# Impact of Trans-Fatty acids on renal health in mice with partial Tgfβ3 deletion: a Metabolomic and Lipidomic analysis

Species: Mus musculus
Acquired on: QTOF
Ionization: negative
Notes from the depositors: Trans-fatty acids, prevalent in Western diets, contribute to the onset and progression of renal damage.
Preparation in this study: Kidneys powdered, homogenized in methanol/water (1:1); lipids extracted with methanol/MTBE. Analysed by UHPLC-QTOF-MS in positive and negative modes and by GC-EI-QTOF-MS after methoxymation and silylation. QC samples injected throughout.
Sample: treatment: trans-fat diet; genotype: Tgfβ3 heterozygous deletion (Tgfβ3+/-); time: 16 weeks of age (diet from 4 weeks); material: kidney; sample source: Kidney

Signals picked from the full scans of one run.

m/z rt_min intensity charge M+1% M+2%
160.989 18.83 1.6e3 - - -
1049.936 18.83 8.7e2 - - -
356.030 18.84 1.0e3 - - -
256.935 18.86 1.2e3 - - -
668.619 18.86 9.4e2 - - -
523.988 18.86 9.4e2 - - -
160.977 18.88 1.4e3 - - -
250.145 18.88 8.9e2 - - -
671.027 18.88 8.8e2 - - -
745.046 18.88 8.4e2 - - -
834.670 18.91 1.5e3 - - -
820.064 18.91 9.4e2 - - -
166.994 18.93 1.0e3 - - -
1114.145 18.94 1.7e3 - - -
145.896 18.94 9.7e2 - - -
97.932 18.96 9.7e2 - - -
608.037 18.98 9.7e2 - - -
1074.926 18.98 8.5e2 - - -
771.483 18.99 8.8e2 - - -
500.975 18.99 8.5e2 - - -
1102.142 19.01 1.6e3 - - -
774.554 19.01 1.3e3 1 63 100
146.961 19.01 1.1e3 - - -
682.592 19.03 3.0e3 1 51 41
709.609 19.03 2.7e3 1 57 -
646.613 19.03 1.4e3 1 45 -
760.607 19.03 1.2e3 - - -
329.958 19.03 9.3e2 - - -
522.984 19.03 8.9e2 - - -
393.894 19.03 8.5e2 - - -
1125.170 19.04 1.9e3 - - -
1112.171 19.04 1.2e3 - - -
175.963 19.04 8.7e2 - - -
365.889 19.04 8.5e2 - - -
993.649 19.06 1.9e3 - - -
162.839 19.06 1.5e3 - - -
797.654 19.06 8.4e2 - - -
926.665 19.08 2.5e3 - - -
142.896 19.08 1.0e3 - - -
1111.176 19.11 1.1e3 - - -
1061.637 19.11 9.0e2 - - -
255.940 19.11 8.4e2 - - -
160.988 19.13 1.5e3 - - -
779.548 19.14 1.3e3 1 55 -
769.506 19.14 1.0e3 - - -
521.991 19.18 1.7e3 - - -
765.623 19.18 1.4e3 - - -
522.965 19.18 8.9e2 - - -
136.863 19.18 8.7e2 - - -
1101.146 19.19 1.4e3 - - -
994.652 19.19 1.2e3 - - -
1110.175 19.21 1.1e3 - - -
97.932 19.21 1.1e3 - - -
597.007 19.21 9.1e2 - - -
161.894 19.23 1.0e3 - - -
738.662 19.23 1.0e3 - - -
1002.599 19.23 8.4e2 - - -
252.996 19.24 1.0e3 - - -
790.550 19.24 8.3e2 - - -
1103.141 19.26 1.2e3 1 81 55
460.001 19.26 1.1e3 - - -
877.701 19.28 1.7e3 - - -
682.056 19.28 9.5e2 - - -
129.867 19.31 1.2e3 - - -
1118.138 19.31 1.1e3 - - -
209.927 19.31 8.7e2 - - -
296.991 19.34 8.3e2 - - -
914.666 19.34 8.3e2 - - -
413.002 19.36 9.6e2 - - -
1100.146 19.38 1.5e3 - - -
376.950 19.38 8.8e2 - - -
120.938 19.38 8.4e2 - - -
847.679 19.41 1.6e3 - - -
406.862 19.43 8.7e2 - - -
365.890 19.43 8.7e2 - - -
1124.169 19.44 1.9e3 - - -
1096.196 19.44 1.1e3 - - -
574.971 19.44 8.7e2 - - -
1116.140 19.46 1.9e3 - - -
672.026 19.46 9.8e2 - - -
187.942 19.46 9.0e2 - - -
913.662 19.49 1.6e3 - - -
1117.139 19.51 1.4e3 - - -
122.932 19.51 8.5e2 - - -
1092.114 19.51 8.3e2 - - -
1115.144 19.53 1.6e3 - - -
266.151 19.53 1.3e3 - - -
1097.197 19.53 1.1e3 - - -
674.959 19.53 8.5e2 - - -
1127.168 19.56 1.3e3 - - -
878.705 19.56 9.2e2 - - -
1088.159 19.56 8.6e2 - - -
328.956 19.61 2.7e3 - - -
170.988 19.61 1.1e3 - - -
449.971 19.63 1.2e3 - - -
922.938 19.63 8.6e2 - - -
1126.168 19.64 2.0e3 - - -
804.460 19.64 1.4e3 1 49 -
794.431 19.64 1.2e3 1 59 89
522.965 19.64 9.6e2 - - -
137.899 19.66 9.2e2 - - -
160.842 19.69 1.5e3 - - -
363.928 19.69 8.8e2 - - -
374.955 19.73 1.7e3 - - -
97.932 19.76 9.6e2 - - -
294.182 19.78 9.9e2 - - -
648.629 19.79 1.2e3 - - -
522.973 19.79 1.1e3 - - -
783.522 19.83 2.9e3 1 48 53
684.607 19.83 2.2e3 1 50 45
711.625 19.83 1.9e3 1 64 -
462.878 19.83 8.6e2 - - -
1128.165 19.84 1.1e3 - - -
776.572 19.84 1.0e3 - - -
726.660 19.84 9.8e2 - - -
208.984 19.88 8.8e2 - - -
128.933 19.88 8.5e2 - - -
1198.189 19.89 1.5e3 - - -
117.931 19.93 1.1e3 - - -
522.972 19.93 9.0e2 - - -
319.890 19.96 8.4e2 - - -
1176.161 19.98 1.4e3 - - -
1088.159 19.98 8.4e2 - - -
250.145 19.99 9.2e2 - - -
1162.176 19.99 8.7e2 - - -
137.899 19.99 8.4e2 - - -
270.974 20.03 1.0e3 - - -
1175.164 20.04 1.4e3 - - -
524.975 20.04 1.2e3 - - -
241.058 20.04 9.3e2 - - -
1049.934 20.04 9.0e2 - - -
61.989 20.06 1.3e3 - - -
275.905 20.08 8.5e2 - - -
160.986 20.11 1.6e3 - - -
145.897 20.13 1.0e3 - - -
180.900 20.14 1.5e3 - - -
398.885 20.16 1.1e3 - - -
1063.651 20.18 8.7e2 - - -
522.973 20.21 1.3e3 - - -
1051.943 20.21 1.1e3 - - -
180.916 20.21 1.1e3 - - -
929.685 20.21 8.9e2 - - -
117.933 20.23 8.9e2 - - -
299.935 20.24 2.4e3 - - -
928.681 20.26 2.2e3 - - -
291.884 20.26 9.2e2 - - -
154.992 20.26 8.9e2 - - -
448.976 20.26 8.4e2 - - -
258.982 20.28 1.0e3 - - -
598.853 20.28 9.0e2 - - -
538.963 20.28 8.3e2 - - -
996.669 20.29 1.1e3 - - -
793.656 20.31 1.1e3 - - -
1026.129 20.33 8.9e2 - - -
114.949 20.34 8.5e2 - - -
97.932 20.36 1.3e3 - - -
116.986 20.36 9.1e2 - - -
995.665 20.38 1.6e3 - - -
180.910 20.38 1.1e3 - - -
175.964 20.38 1.1e3 - - -
522.965 20.38 1.1e3 - - -
740.677 20.41 1.3e3 1 50 -
376.950 20.41 9.0e2 - - -
1174.166 20.43 1.2e3 - - -
202.932 20.43 8.6e2 - - -
708.651 20.43 8.4e2 - - -
1188.165 20.44 1.3e3 - - -
1184.193 20.48 1.1e3 - - -
322.893 20.51 8.5e2 - - -
291.885 20.51 8.5e2 - - -
413.001 20.51 8.5e2 - - -
258.983 20.53 9.7e2 - - -
340.985 20.53 8.9e2 - - -
255.010 20.54 1.2e3 - - -
796.960 20.54 1.0e3 - - -
1170.214 20.54 9.3e2 - - -
1160.179 20.54 8.5e2 1 87 -
1189.164 20.56 1.3e3 - - -
1178.154 20.58 1.1e3 - - -
250.145 20.58 1.0e3 - - -
324.885 20.58 8.6e2 - - -
1166.133 20.58 8.4e2 - - -
924.940 20.58 8.3e2 - - -
1200.187 20.59 1.5e3 - - -
104.955 20.59 9.1e2 - - -
97.932 20.61 1.0e3 - - -
522.969 20.61 9.5e2 - - -
294.182 20.63 9.6e2 - - -
306.917 20.63 8.5e2 - - -
1190.159 20.64 1.4e3 - - -
576.862 20.64 1.0e3 - - -
1186.189 20.66 1.2e3 - - -
122.932 20.66 9.8e2 - - -
211.917 20.68 1.4e3 - - -
1192.156 20.68 8.5e2 - - -
846.679 20.69 8.9e2 - - -
94.920 20.69 8.4e2 - - -
160.976 20.71 1.9e3 - - -
180.915 20.71 1.2e3 - - -
1185.193 20.71 9.8e2 - - -
144.923 20.76 1.0e3 - - -
180.900 20.78 1.5e3 - - -
157.932 20.78 9.0e2 - - -
1177.160 20.79 1.2e3 - - -
406.861 20.79 1.1e3 - - -
263.869 20.79 9.9e2 - - -
225.003 20.79 8.3e2 - - -
1199.189 20.81 1.5e3 - - -
745.044 20.81 9.2e2 - - -
398.884 20.81 9.1e2 - - -
1191.159 20.83 1.1e3 - - -
188.945 20.84 1.0e3 - - -
119.946 20.84 8.7e2 - - -
160.976 20.86 1.9e3 - - -
118.980 20.86 9.9e2 - - -
138.907 20.88 1.0e3 - - -
144.943 20.89 1.0e3 - - -
404.976 20.89 9.0e2 - - -
176.909 20.91 9.7e2 - - -
136.863 20.94 8.8e2 - - -
1171.214 20.96 8.7e2 - - -
145.896 20.98 1.2e3 - - -
1127.168 20.98 8.8e2 - - -
295.988 21.01 9.8e2 - - -
372.974 21.01 9.7e2 - - -
239.904 21.01 8.5e2 - - -
439.890 21.01 8.4e2 - - -
340.985 21.03 8.6e2 - - -
488.832 21.04 1.1e3 - - -
143.938 21.04 9.2e2 - - -
510.980 21.04 8.9e2 - - -
105.014 21.06 1.1e3 - - -
262.859 21.08 1.6e3 - - -
376.950 21.09 8.7e2 - - -
450.977 21.09 8.4e2 - - -
322.890 21.13 9.4e2 - - -
148.955 21.14 1.2e3 - - -
122.932 21.18 1.0e3 - - -
131.996 21.18 9.6e2 - - -
1263.183 21.18 9.5e2 - - -
160.986 21.19 2.5e3 - - -
152.900 21.21 1.1e3 - - -
427.858 21.23 1.0e3 - - -
136.863 21.23 1.0e3 - - -
97.932 21.23 9.9e2 - - -
366.905 21.23 8.3e2 - - -
1250.179 21.24 1.3e3 1 74 -
104.996 21.24 1.2e3 - - -
1258.212 21.24 8.6e2 1 113 101
178.951 21.26 1.1e3 - - -
411.879 21.26 8.6e2 - - -
180.900 21.28 1.6e3 - - -
1248.186 21.28 1.1e3 - - -
1201.186 21.28 1.1e3 - - -
204.956 21.31 1.1e3 - - -
117.935 21.31 9.5e2 - - -
270.978 21.31 9.0e2 - - -
241.058 21.31 8.9e2 - - -
806.981 21.33 1.1e3 - - -
421.843 21.33 8.5e2 - - -
57.962 21.34 9.0e2 - - -
202.939 21.36 1.2e3 - - -
297.901 21.36 8.6e2 - - -
768.709 21.39 1.4e3 1 68 -
142.896 21.39 1.3e3 - - -
1090.939 21.39 9.2e2 - - -
166.924 21.41 1.0e3 - - -
371.901 21.41 8.9e2 - - -
202.936 21.43 1.0e3 - - -
182.898 21.44 9.9e2 - - -
644.850 21.44 9.1e2 - - -
176.909 21.44 8.8e2 - - -
96.939 21.46 9.3e2 - - -
157.931 21.46 8.4e2 - - -
117.935 21.48 9.6e2 - - -
95.953 21.48 8.5e2 - - -
322.891 21.49 1.1e3 - - -
165.938 21.49 1.0e3 - - -
118.943 21.49 9.8e2 - - -
427.859 21.49 8.9e2 - - -
213.914 21.49 8.7e2 - - -
269.131 21.51 1.1e3 - - -
170.870 21.51 9.6e2 - - -
236.948 21.54 9.7e2 - - -
188.947 21.56 1.3e3 - - -
654.981 21.56 9.6e2 - - -
1022.932 21.56 8.5e2 - - -
86.954 21.58 1.1e3 - - -
340.984 21.58 8.3e2 - - -
136.921 21.61 1.1e3 - - -
404.981 21.61 8.9e2 - - -
139.891 21.61 8.7e2 - - -
330.897 21.63 1.1e3 - - -
143.936 21.63 9.3e2 - - -
148.917 21.63 8.4e2 - - -
299.027 21.63 8.3e2 - - -
306.917 21.64 1.2e3 - - -
93.035 21.64 8.9e2 - - -
233.946 21.66 8.6e2 - - -
1264.179 21.68 1.1e3 - - -
295.988 21.68 1.0e3 - - -
170.871 21.68 9.2e2 - - -
144.923 21.68 9.0e2 - - -
147.940 21.68 8.8e2 - - -
1249.183 21.69 9.1e2 - - -
104.957 21.71 1.0e3 - - -
1275.204 21.71 8.6e2 - - -
291.885 21.73 9.5e2 - - -
94.919 21.74 1.1e3 - - -
301.931 21.74 9.2e2 - - -
199.899 21.76 9.5e2 - - -
180.908 21.78 1.4e3 - - -
178.977 21.78 1.4e3 - - -
130.888 21.78 8.9e2 - - -
160.989 21.79 2.6e3 - - -
1262.185 21.79 9.9e2 - - -
229.916 21.79 8.6e2 - - -
1191.160 21.79 8.5e2 - - -
1265.179 21.81 1.0e3 - - -
712.836 21.81 9.0e2 - - -
145.896 21.83 9.0e2 - - -
255.009 21.84 9.1e2 - - -
224.995 21.86 9.7e2 - - -
533.019 21.86 8.7e2 - - -
256.894 21.86 8.4e2 - - -
94.920 21.88 1.2e3 - - -
204.956 21.88 1.1e3 - - -
270.980 21.88 1.1e3 - - -
1259.212 21.88 8.4e2 - - -
152.899 21.89 1.2e3 - - -
129.867 21.89 8.3e2 - - -
365.890 21.91 1.2e3 - - -
439.889 21.91 8.8e2 - - -
160.987 21.93 2.5e3 - - -
202.939 21.93 1.4e3 - - -
176.909 21.93 8.9e2 - - -
946.949 21.94 8.7e2 - - -
104.957 21.96 1.0e3 - - -
290.935 21.96 9.0e2 - - -
99.945 21.98 1.4e3 - - -
160.842 21.98 1.3e3 - - -
1274.206 21.98 1.2e3 - - -
710.969 21.99 9.1e2 - - -
178.977 22.03 1.2e3 - - -
1024.929 22.03 9.1e2 - - -
974.937 22.04 9.5e2 - - -
301.932 22.04 8.9e2 - - -
95.953 22.04 8.8e2 - - -
362.942 22.06 1.6e3 - - -
131.969 22.06 9.0e2 - - -
160.989 22.08 2.5e3 - - -
1273.208 22.08 1.2e3 - - -
690.964 22.09 1.5e3 - - -
533.019 22.09 8.5e2 - - -
147.940 22.11 1.0e3 - - -
250.145 22.11 9.4e2 - - -
322.977 22.11 8.5e2 - - -
202.940 22.13 1.3e3 - - -
324.886 22.13 1.1e3 - - -
182.898 22.13 9.7e2 - - -
546.979 22.13 9.0e2 - - -
728.810 22.13 8.4e2 - - -
596.005 22.13 8.3e2 - - -
139.891 22.14 8.5e2 - - -
117.935 22.16 1.1e3 - - -
308.979 22.16 1.0e3 - - -
1272.207 22.16 9.8e2 - - -
180.914 22.18 1.7e3 - - -
490.975 22.18 8.3e2 - - -
152.899 22.19 1.2e3 - - -
374.987 22.19 1.1e3 - - -
119.946 22.19 9.3e2 - - -
538.966 22.21 1.0e3 - - -
186.980 22.21 9.7e2 - - -
172.867 22.21 9.3e2 - - -
328.903 22.23 1.3e3 - - -
136.863 22.23 1.0e3 - - -
606.967 22.23 8.8e2 - - -
806.968 22.23 8.5e2 - - -
804.971 22.24 1.3e3 - - -
134.960 22.24 8.4e2 - - -
554.985 22.24 8.3e2 - - -
219.950 22.26 8.9e2 - - -
165.938 22.28 9.2e2 - - -
129.937 22.31 1.3e3 - - -
188.932 22.31 9.6e2 - - -
256.935 22.31 9.0e2 - - -
231.931 22.33 1.4e3 - - -
306.860 22.33 9.4e2 - - -
628.964 22.34 1.4e3 - - -
339.987 22.34 8.7e2 - - -
203.940 22.34 8.5e2 - - -
143.937 22.36 1.1e3 - - -
118.943 22.38 1.0e3 - - -
135.911 22.39 1.4e3 - - -
162.839 22.39 1.1e3 - - -
450.978 22.39 9.7e2 - - -
256.893 22.39 8.6e2 - - -
202.937 22.41 1.3e3 - - -
170.870 22.41 1.1e3 - - -
